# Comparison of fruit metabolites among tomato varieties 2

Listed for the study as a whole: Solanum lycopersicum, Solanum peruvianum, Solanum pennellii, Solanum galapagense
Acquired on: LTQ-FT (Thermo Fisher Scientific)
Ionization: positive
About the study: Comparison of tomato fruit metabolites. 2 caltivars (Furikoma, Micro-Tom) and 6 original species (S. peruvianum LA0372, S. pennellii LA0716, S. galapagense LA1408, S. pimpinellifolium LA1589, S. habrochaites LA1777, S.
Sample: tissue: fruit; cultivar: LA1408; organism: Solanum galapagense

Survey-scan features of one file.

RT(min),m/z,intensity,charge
0.12,309.995,5.7e4,-
0.12,308.977,5.5e3,-
0.15,1102.703,4.0e4,-
0.17,810.382,5.3e4,-
0.17,1123.683,3.4e4,-
0.17,1217.561,2.5e4,-
0.17,215.850,8.7e3,-
0.17,267.948,7.0e3,-
0.22,309.005,6.1e4,-
0.22,553.253,1.3e4,-
0.22,1103.705,1.2e4,-
0.22,539.605,7.4e3,-
0.25,269.948,1.7e4,-
0.28,1123.640,4.9e3,-
0.44,810.378,4.7e4,2
0.44,1103.709,1.6e4,-
0.46,310.002,3.0e4,-
0.46,812.421,2.0e4,-
0.46,269.812,8.1e3,-
0.46,1123.644,7.5e3,-
0.46,541.282,6.3e3,-
0.49,1101.707,7.7e4,-
0.49,265.955,7.6e4,-
0.49,267.952,7.6e4,-
0.49,540.615,4.6e4,-
0.49,553.602,4.1e4,-
0.49,570.333,3.4e4,-
0.49,312.999,2.2e4,-
0.49,269.949,2.0e4,-
0.49,380.035,1.8e4,-
0.49,539.615,1.3e4,-
0.49,625.283,1.2e4,-
0.49,539.606,1.2e4,-
0.49,359.753,1.2e4,-
0.49,818.394,5.8e3,-
0.60,311.001,4.6e4,-
0.60,1080.567,9.4e3,-
0.65,811.437,1.4e4,-
0.68,235.175,5.0e3,-
0.70,1119.739,6.7e3,-
0.76,1101.696,6.6e4,-
0.76,359.744,9.9e3,-
0.76,1217.507,6.3e3,-
0.78,812.428,2.1e4,-
0.84,379.040,7.9e3,-
0.84,376.034,6.1e3,-
0.86,267.951,5.6e4,-
0.86,377.043,8.4e3,-
0.92,1361.788,6.6e3,-
0.97,810.383,4.8e4,-
0.97,1115.056,1.3e4,-
0.97,309.987,5.1e3,-
1.00,610.296,1.7e4,-
1.00,359.748,1.1e4,-
1.00,1123.644,8.9e3,-
1.00,1361.771,7.9e3,-
1.00,811.453,6.9e3,-
1.08,541.283,9.3e3,-
1.08,1102.663,8.0e3,-
1.10,380.033,1.7e4,-
1.10,641.273,6.9e3,-
1.13,811.386,1.6e4,-
1.13,379.039,8.2e3,-
1.18,553.264,2.7e4,-
1.18,312.999,1.6e4,-
1.24,810.380,4.5e4,2
1.24,1217.564,2.5e4,-
1.24,1361.265,1.5e4,-
1.24,359.743,1.2e4,-
1.24,810.345,9.2e3,-
1.24,307.991,6.2e3,-
1.26,611.296,6.8e4,-
1.29,1139.656,1.5e4,-
1.29,313.993,1.5e4,-
1.29,1219.577,8.1e3,-
1.32,269.811,9.5e3,-
1.32,376.034,7.5e3,-
1.34,610.262,7.7e3,-
1.37,310.002,2.3e4,-
1.40,1124.704,1.3e4,-
1.42,553.268,2.6e4,-
1.42,1139.676,7.8e3,-
1.51,1101.712,6.0e4,-
1.51,236.185,3.3e4,-
1.51,1123.694,2.9e4,-
1.51,269.948,1.7e4,-
1.51,571.329,6.6e3,-
1.51,610.312,5.5e3,-
1.53,415.199,1.4e4,-
1.53,579.271,6.9e3,-
1.56,378.037,6.9e4,-
1.56,376.040,6.0e4,-
1.56,265.955,5.7e4,-
1.56,553.599,2.9e4,-
1.56,380.034,2.1e4,-
1.56,1119.741,1.1e4,-
1.56,1125.696,1.1e4,-
1.56,612.293,1.1e4,-
1.56,378.031,8.7e3,-
1.56,821.913,8.2e3,-
1.56,235.184,6.6e3,-
1.66,376.042,5.2e4,-
1.66,553.269,3.6e4,-
1.69,811.384,1.7e4,-
1.69,1080.896,5.9e3,-
1.72,215.850,6.2e3,-
1.72,540.954,5.9e3,3
1.74,415.201,1.1e4,-
1.80,309.995,5.8e4,1
1.83,810.883,3.7e4,-
1.83,811.439,1.4e4,-
1.83,1361.269,1.1e4,-
1.83,611.278,9.6e3,-
1.83,308.978,5.2e3,-
1.88,553.600,2.3e4,-
1.88,379.040,8.6e3,-
1.91,609.292,7.1e4,-
1.91,821.915,6.5e3,-
1.91,376.035,5.6e3,-
1.96,811.384,1.3e4,-
1.96,812.924,7.5e3,-
1.96,1217.510,6.1e3,-
2.01,267.951,5.5e4,-
2.01,269.807,7.0e3,-
2.01,309.988,5.3e3,-
2.04,309.005,5.2e4,1
2.04,236.184,3.8e4,-
2.06,376.040,5.8e4,-
2.06,265.955,4.8e4,-
2.06,269.949,1.4e4,-
2.09,378.036,5.7e4,-
2.09,380.034,1.4e4,-
2.09,1119.743,6.4e3,-
2.12,1115.569,1.1e4,-
2.12,1080.562,7.6e3,-
2.12,810.846,6.0e3,-
2.15,1101.709,6.8e4,-
2.15,1124.692,2.9e4,-
2.15,607.268,1.8e4,-
2.15,1103.713,1.6e4,-
2.15,1139.656,1.6e4,1
2.15,1361.261,1.1e4,-
2.15,539.623,1.1e4,-
2.15,1114.558,9.8e3,-
2.15,269.812,8.8e3,-
2.15,625.279,8.0e3,-
2.15,553.588,6.2e3,-
2.17,570.328,2.2e4,-
2.17,415.199,1.4e4,-
2.17,540.948,1.3e4,3
2.20,810.380,4.9e4,2
2.20,553.264,3.5e4,-
2.20,1217.575,2.2e4,-
2.20,553.931,1.4e4,-
2.22,265.954,5.4e4,-
2.28,1361.800,5.2e3,-
2.30,610.263,9.9e3,-
2.33,811.905,1.5e4,-
2.33,215.848,6.7e3,-
2.36,553.265,3.1e4,-
2.41,265.955,4.8e4,-
2.41,311.002,4.8e4,1
2.41,313.993,1.5e4,-
2.41,625.281,9.0e3,-
2.47,1139.670,1.1e4,-
2.47,378.031,8.2e3,-
2.47,307.991,5.2e3,-
2.49,310.001,2.6e4,-
2.49,553.933,1.4e4,-
2.49,812.925,7.0e3,-
2.52,1217.553,1.2e4,-
2.52,1115.573,8.7e3,-
2.52,1119.742,8.2e3,-
2.52,1361.284,7.0e3,1
2.57,818.395,5.2e3,-
2.60,265.954,4.9e4,-
2.60,415.201,8.7e3,-
2.60,1219.584,7.3e3,-
2.63,821.913,7.0e3,-
2.68,1361.781,7.9e3,-
2.68,539.629,7.6e3,-
2.68,810.469,6.2e3,-
2.71,810.377,3.7e4,-
2.71,1125.688,1.2e4,-
2.71,1115.051,1.0e4,-
2.71,359.749,9.8e3,-
2.71,235.177,7.9e3,-
2.71,379.040,7.3e3,-
2.73,553.936,8.2e3,-
2.76,553.267,3.5e4,-
2.79,267.952,6.1e4,-
2.79,376.041,5.5e4,1
2.79,265.955,5.3e4,-
2.79,818.920,4.9e4,-
2.79,540.615,2.4e4,-
2.79,269.949,1.7e4,-
2.79,611.277,9.7e3,-
2.79,1119.739,9.7e3,-
2.79,539.619,9.3e3,-
2.79,359.742,8.3e3,-
2.79,810.847,5.0e3,-
2.81,553.587,7.6e3,-
2.81,378.032,7.0e3,-
2.81,610.242,4.9e3,-
2.87,268.955,6.0e3,-
2.92,811.438,1.3e4,-
2.95,267.951,5.1e4,-
2.95,539.609,8.0e3,-
2.97,1361.271,1.3e4,-
2.97,215.849,8.3e3,-
2.97,1123.639,7.7e3,-
2.97,547.938,6.2e3,-
3.03,819.427,1.5e4,-
3.03,553.936,1.2e4,-
3.05,570.331,1.5e4,-
3.08,610.263,1.2e4,-
3.11,376.040,4.9e4,-
3.19,818.918,3.8e4,-
3.19,610.298,1.7e4,-
3.21,309.995,5.7e4,-
3.21,553.597,2.7e4,-
3.21,612.291,8.7e3,-
3.21,553.253,6.5e3,3
3.24,309.005,4.6e4,-
3.24,269.948,1.8e4,-
3.24,380.034,1.7e4,-
3.24,810.346,7.9e3,2
3.24,359.748,7.5e3,-
3.24,1217.508,5.0e3,-
3.27,265.954,5.1e4,-
3.27,1102.712,4.3e4,-
3.27,1123.690,3.9e4,-
3.27,1217.563,2.4e4,-
3.27,1361.771,1.3e4,-
3.27,359.749,1.1e4,-
3.27,359.743,9.5e3,-
3.27,1125.690,9.4e3,-
3.27,269.808,8.3e3,-
3.27,379.039,7.8e3,-
3.27,539.599,7.7e3,-
3.35,625.281,8.7e3,-
3.35,378.031,6.2e3,-
3.37,1119.739,9.3e3,-
3.37,1217.547,5.3e3,-
3.40,570.327,2.4e4,-
3.43,1115.571,1.0e4,-
3.43,541.286,5.6e3,-
3.45,570.331,2.1e4,-
3.45,1139.671,1.1e4,1
3.45,610.263,1.0e4,-
3.48,1217.579,1.7e4,-
3.48,834.416,1.5e4,-
3.48,415.199,1.5e4,-
3.48,1118.737,1.3e4,-
3.51,553.267,2.8e4,3
3.51,1361.771,7.3e3,-
3.51,612.292,6.7e3,-
3.56,819.922,5.7e3,-
3.59,309.995,5.9e4,-
3.59,611.278,1.1e4,-
3.59,821.413,1.0e4,-
3.59,812.407,7.1e3,-
3.59,312.000,5.0e3,-
3.61,236.184,3.2e4,-
3.69,1115.071,1.1e4,-
3.75,376.034,5.8e3,-
3.77,313.993,1.7e4,-
3.77,1103.708,1.3e4,-
3.77,539.612,9.3e3,-
3.77,1116.065,7.0e3,-
3.77,215.850,6.0e3,-
3.80,376.040,5.3e4,-
3.82,313.992,1.1e4,-
3.82,812.924,8.3e3,-
3.85,415.450,1.7e4,-
3.85,310.006,7.0e3,-
3.88,311.002,5.3e4,-
3.88,267.951,5.1e4,-
3.88,818.921,4.0e4,-
3.90,378.036,6.8e4,1
3.90,1140.673,9.4e3,-
3.90,310.998,6.7e3,-
3.96,309.005,4.8e4,-
3.96,1103.706,1.8e4,-
3.96,609.241,8.3e3,1
3.96,1361.764,8.1e3,-
3.96,570.317,5.0e3,-
3.98,359.739,7.1e3,-
4.01,267.951,5.1e4,-
4.01,1125.696,1.0e4,-
4.01,376.034,6.9e3,-
4.01,359.752,6.5e3,-
4.04,539.620,9.1e3,-
4.04,612.292,7.4e3,-
4.12,269.811,8.7e3,-
4.14,1361.296,5.8e3,-
4.17,811.383,6.3e3,-
4.20,843.464,5.4e3,-
4.22,380.036,1.3e4,-
4.22,379.041,5.5e3,-
4.25,376.040,5.7e4,-
4.25,269.949,1.9e4,-
4.25,1115.572,9.2e3,-
4.25,819.923,8.7e3,-
4.28,553.268,3.7e4,-
4.28,819.421,2.4e4,-
4.28,415.201,1.5e4,-
4.28,378.030,9.1e3,-
4.28,266.958,8.0e3,-
4.28,625.282,6.7e3,-
4.30,1124.708,1.7e4,-
4.30,553.932,1.4e4,-
4.33,1103.718,1.7e4,-
4.33,359.743,1.0e4,-
4.36,1123.678,3.2e4,-
4.36,1115.056,1.2e4,-
4.36,309.990,7.4e3,-
4.36,1124.644,5.6e3,-
4.38,265.954,5.9e4,-
4.38,570.332,1.9e4,-
4.38,269.949,1.3e4,-
4.38,359.748,9.0e3,-
4.41,834.412,1.8e4,1
4.41,269.948,1.6e4,-
4.41,415.198,9.5e3,-
4.44,236.184,2.0e4,-
4.46,1101.696,5.9e4,-
4.46,539.617,7.4e3,-
4.46,1102.663,6.4e3,-
4.52,810.468,7.5e3,-
4.55,812.921,8.8e3,-
4.57,311.002,4.6e4,-
4.60,265.955,5.1e4,-
4.63,235.183,1.9e4,-
4.65,236.184,3.8e4,-
4.65,269.948,1.4e4,-
4.65,821.411,9.5e3,-
4.65,553.253,7.6e3,-
4.68,810.378,4.6e4,-
4.68,1123.642,6.3e3,-
4.79,312.005,6.6e3,-
4.84,1139.658,1.5e4,-
4.84,834.916,1.4e4,-
4.84,539.625,1.2e4,-
4.87,267.952,6.1e4,-
4.87,553.601,2.8e4,3
4.90,1101.704,6.5e4,-
4.90,539.611,1.3e4,-
4.90,625.280,1.2e4,-
4.90,821.909,8.5e3,-
4.90,376.034,7.7e3,-
4.92,570.327,2.8e4,2
4.92,540.614,2.7e4,3
4.92,311.992,2.0e4,-
4.92,269.948,1.9e4,-
4.92,377.043,7.6e3,-
4.92,267.948,6.1e3,-
4.95,818.416,7.4e4,2
4.95,265.954,7.4e4,-
4.95,378.036,7.3e4,1
4.95,267.951,6.8e4,-
4.95,607.267,1.5e4,-
4.95,269.808,1.2e4,-
4.95,830.395,1.1e4,-
4.95,378.031,1.1e4,1
4.95,359.748,9.9e3,-
4.95,810.847,9.7e3,-
4.95,835.418,9.2e3,-
4.95,359.742,9.1e3,-
4.95,553.588,7.8e3,-
4.95,570.315,5.8e3,-
4.98,307.991,5.7e3,-
5.00,611.277,1.2e4,-
5.00,818.396,7.6e3,-
5.03,236.184,4.4e4,-
5.03,1361.765,1.3e4,-
5.03,609.241,1.1e4,-
5.06,810.377,4.2e4,1
5.06,1103.712,1.3e4,-
5.17,1218.570,2.2e4,-
5.17,1118.731,1.6e4,-
5.17,1123.641,1.0e4,-
5.17,1102.664,9.1e3,-
5.17,810.345,9.0e3,-
5.25,415.199,1.6e4,-
5.25,553.931,1.1e4,-
5.28,1218.587,1.0e4,-
5.36,378.036,5.9e4,-
5.39,309.005,5.3e4,-
5.39,553.597,4.2e4,-
5.39,539.616,1.1e4,-
5.39,641.274,6.1e3,-
5.41,309.995,5.9e4,-
5.41,553.252,1.1e4,-
5.44,834.415,1.6e4,-
5.44,269.812,1.1e4,-
5.44,1217.511,6.8e3,1
5.44,547.936,6.7e3,-
5.47,579.271,9.6e3,-
5.50,378.036,5.6e4,-
